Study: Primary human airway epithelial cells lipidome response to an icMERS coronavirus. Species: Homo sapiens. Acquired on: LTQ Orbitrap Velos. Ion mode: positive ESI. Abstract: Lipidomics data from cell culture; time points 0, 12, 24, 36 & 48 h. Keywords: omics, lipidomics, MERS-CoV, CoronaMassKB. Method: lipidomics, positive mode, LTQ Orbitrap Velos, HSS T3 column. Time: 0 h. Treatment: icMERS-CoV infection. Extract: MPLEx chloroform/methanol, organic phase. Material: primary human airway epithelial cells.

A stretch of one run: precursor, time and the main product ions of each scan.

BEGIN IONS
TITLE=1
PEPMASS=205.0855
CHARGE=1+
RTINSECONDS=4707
105.0578 61
107.1210 52
146.9772 108
149.1194 948
162.1227 155
163.1126 999
163.9663 220
177.1343 185
187.1658 481
188.1855 171
END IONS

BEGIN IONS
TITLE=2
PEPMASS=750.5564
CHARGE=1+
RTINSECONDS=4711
390.3832 684
512.6575 217
578.8216 166
579.7661 283
665.3126 308
692.7931 282
706.8625 199
707.7307 999
732.5209 904
733.6743 279
END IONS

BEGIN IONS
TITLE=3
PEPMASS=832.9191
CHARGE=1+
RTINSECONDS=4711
149.0440 70
184.0732 197
205.2467 67
300.3250 999
338.3771 882
376.2490 67
495.0286 76
549.4694 60
624.2096 79
832.9196 390
END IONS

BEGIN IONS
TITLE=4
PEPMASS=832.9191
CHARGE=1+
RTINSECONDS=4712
300.3380 999
356.2126 41
772.6637 33
773.6956 40
814.9657 90
815.9363 108
END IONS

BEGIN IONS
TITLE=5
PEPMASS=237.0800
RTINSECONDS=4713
116.9679 357
134.9784 39
195.0358 999
237.0827 123
END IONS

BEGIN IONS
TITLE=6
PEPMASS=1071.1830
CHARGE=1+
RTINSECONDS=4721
701.5292 106
828.0854 104
986.6047 205
1009.3021 137
1010.8270 181
1011.8158 260
1025.3801 140
1052.9429 794
1053.7914 317
1054.3988 999
END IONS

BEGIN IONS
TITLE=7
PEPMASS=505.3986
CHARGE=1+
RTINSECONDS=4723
283.1558 114
407.4563 89
417.3592 83
445.4044 169
446.1957 155
447.2997 285
462.8546 139
464.0981 91
487.4599 999
488.5510 200
END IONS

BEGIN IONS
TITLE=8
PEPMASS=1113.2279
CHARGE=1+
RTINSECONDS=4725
701.7324 345
967.4176 434
1028.6970 404
1037.2830 322
1039.0692 429
1069.3634 285
1095.3563 999
1096.3201 472
1097.1224 471
1111.0308 299
END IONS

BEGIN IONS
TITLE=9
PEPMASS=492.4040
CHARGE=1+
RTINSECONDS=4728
404.3122 132
411.3550 137
432.1937 479
433.2719 379
434.3419 298
447.4739 180
450.7117 166
474.5005 999
475.4341 559
484.0142 195
END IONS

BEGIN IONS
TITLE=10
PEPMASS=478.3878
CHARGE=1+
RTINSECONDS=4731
167.9929 48
263.9023 75
281.9139 36
304.9033 120
322.9143 382
360.8377 308
418.8546 83
419.8518 999
END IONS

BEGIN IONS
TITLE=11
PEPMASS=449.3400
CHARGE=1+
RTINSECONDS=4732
95.0856 555
97.1008 806
109.1012 831
123.1168 875
143.1220 578
149.0226 784
151.1487 640
179.0271 999
290.1233 520
403.3716 548
END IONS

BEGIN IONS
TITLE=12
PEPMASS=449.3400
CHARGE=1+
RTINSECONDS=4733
142.1594 259
289.1749 187
290.2231 259
291.2409 294
364.0875 125
365.1729 119
389.4047 225
391.3576 266
431.3881 999
432.3406 235
END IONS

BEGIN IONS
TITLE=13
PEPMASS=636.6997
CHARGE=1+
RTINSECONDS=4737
352.4066 147
491.5104 48
551.3609 56
576.6097 57
577.4322 55
578.5611 87
581.3948 72
618.8035 999
619.7534 534
628.2981 47
END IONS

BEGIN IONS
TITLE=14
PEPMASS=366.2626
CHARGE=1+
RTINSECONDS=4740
113.0522 283
154.1198 798
168.0115 257
268.2990 999
284.2937 552
348.2147 618
END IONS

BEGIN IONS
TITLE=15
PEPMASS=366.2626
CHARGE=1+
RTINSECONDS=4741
132.1433 250
306.2583 509
307.1664 178
308.2157 425
309.2469 157
320.3566 176
324.2875 285
331.3090 199
348.2153 999
349.2184 369
END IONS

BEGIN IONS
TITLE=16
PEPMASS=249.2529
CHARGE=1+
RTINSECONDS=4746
118.1225 384
132.1381 999
END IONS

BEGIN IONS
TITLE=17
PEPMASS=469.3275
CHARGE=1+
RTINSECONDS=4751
329.3207 361
384.1254 252
385.2392 278
409.3699 582
410.2645 157
411.1964 444
427.3966 255
450.4490 190
451.5409 999
452.4258 654
END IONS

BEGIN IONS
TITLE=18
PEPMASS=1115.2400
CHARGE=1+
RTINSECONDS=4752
530.8693 276
776.6975 305
791.4005 337
862.8671 267
911.0463 317
996.7806 294
1030.6379 333
1083.3728 413
1097.2184 999
1099.1891 412
END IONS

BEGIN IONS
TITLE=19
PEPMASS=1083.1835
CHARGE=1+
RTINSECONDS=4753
717.5603 176
743.6044 170
832.7335 244
952.3010 208
1023.8896 353
1025.0405 161
1026.1682 234
1040.2225 167
1048.2971 244
1066.7777 999
END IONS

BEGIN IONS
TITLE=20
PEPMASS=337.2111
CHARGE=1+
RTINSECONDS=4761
179.0533 187
277.1452 278
277.9974 109
279.1214 350
280.1698 99
293.2897 80
295.2636 128
301.2187 115
319.2654 999
320.1149 142
END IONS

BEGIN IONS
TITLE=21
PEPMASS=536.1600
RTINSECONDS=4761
149.0446 407
167.0551 155
281.0506 533
299.0611 999
344.9761 135
359.0278 153
415.0356 505
417.8563 257
476.7577 118
476.8694 532
END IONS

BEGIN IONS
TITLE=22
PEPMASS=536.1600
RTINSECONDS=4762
281.0802 235
477.0833 36
503.1842 401
519.1415 999
519.7606 40
END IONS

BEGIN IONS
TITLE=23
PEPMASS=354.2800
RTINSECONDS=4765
103.0572 999
118.0609 315
175.1033 652
336.2360 84
337.2792 287
END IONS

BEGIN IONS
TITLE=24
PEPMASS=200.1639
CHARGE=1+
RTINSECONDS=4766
93.9501 67
101.0826 66
101.0868 58
106.9142 83
139.1227 999
140.1259 646
146.8388 70
150.0193 70
157.9789 102
200.1626 288
END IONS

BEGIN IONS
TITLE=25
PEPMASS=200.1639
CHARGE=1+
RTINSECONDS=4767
140.1219 240
158.1457 999
182.2043 34
183.2082 30
END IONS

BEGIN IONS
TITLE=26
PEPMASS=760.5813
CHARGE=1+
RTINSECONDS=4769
184.0198 999
184.9970 44
281.1697 82
283.0811 39
524.6259 39
675.5021 108
700.2797 67
702.5961 74
742.8595 127
743.7087 147
END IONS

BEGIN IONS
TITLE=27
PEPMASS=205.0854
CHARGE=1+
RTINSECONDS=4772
145.1824 183
146.1865 100
147.0222 184
148.1679 151
149.1378 999
162.1780 109
163.0883 725
164.1103 569
187.2295 462
188.1304 215
END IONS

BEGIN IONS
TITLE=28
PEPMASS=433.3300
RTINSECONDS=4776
98.9840 999
109.1016 31
123.1155 40
149.0228 140
154.1198 74
208.9524 167
210.9498 209
229.7540 31
234.0127 32
END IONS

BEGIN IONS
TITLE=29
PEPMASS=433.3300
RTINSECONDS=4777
127.1279 523
141.1007 425
275.2550 907
289.2486 777
307.3325 350
320.9513 880
322.9931 637
375.2572 475
415.4474 999
416.3361 696
END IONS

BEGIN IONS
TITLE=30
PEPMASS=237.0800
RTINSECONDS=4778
116.9679 360
134.9784 40
195.0358 999
237.0827 126
END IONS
